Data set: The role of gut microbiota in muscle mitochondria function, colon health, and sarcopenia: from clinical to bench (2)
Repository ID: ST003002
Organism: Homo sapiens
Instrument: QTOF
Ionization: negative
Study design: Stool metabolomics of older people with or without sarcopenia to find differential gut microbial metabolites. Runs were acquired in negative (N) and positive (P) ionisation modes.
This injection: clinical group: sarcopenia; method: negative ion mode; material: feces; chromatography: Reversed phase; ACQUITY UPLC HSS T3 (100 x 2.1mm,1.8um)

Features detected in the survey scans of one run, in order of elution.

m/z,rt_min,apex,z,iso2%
539.312,6.53,3.0e2,-,-
114.933,6.53,2.9e2,-,-
395.243,6.53,2.6e2,-,-
465.285,6.54,8.7e2,-,-
535.325,6.55,3.4e2,-,-
409.223,6.55,2.8e2,-,-
314.142,6.56,5.6e2,-,-
520.908,6.56,2.9e2,-,-
362.159,6.57,9.8e2,-,-
299.165,6.57,9.3e2,-,-
474.223,6.57,4.8e2,-,-
555.305,6.57,3.9e2,-,-
582.326,6.57,3.5e2,-,-
197.117,6.58,4.5e2,-,-
335.143,6.58,4.5e2,-,-
351.217,6.58,3.0e2,-,-
556.311,6.58,2.6e2,-,-
418.212,6.58,5.8e2,-,-
401.301,6.58,5.7e2,-,-
483.222,6.58,3.6e2,-,-
463.304,6.58,3.3e2,-,-
420.229,6.59,9.2e2,1,-
404.275,6.59,4.2e2,-,-
456.205,6.59,3.5e2,-,-
529.866,6.59,2.5e2,-,-
173.013,6.60,3.9e2,-,-
203.832,6.60,2.9e2,-,-
461.290,6.61,6.2e2,-,-
524.286,6.61,5.1e2,-,-
477.285,6.61,2.7e2,-,-
321.206,6.62,7.7e2,-,-
201.025,6.62,6.6e2,-,-
367.210,6.62,3.6e2,-,-
510.310,6.62,3.4e2,-,-
457.281,6.63,1.2e3,-,-
515.267,6.63,6.9e2,-,-
609.326,6.63,4.4e2,-,-
459.281,6.63,3.9e2,-,-
421.305,6.63,3.6e2,-,-
210.950,6.63,3.6e2,-,-
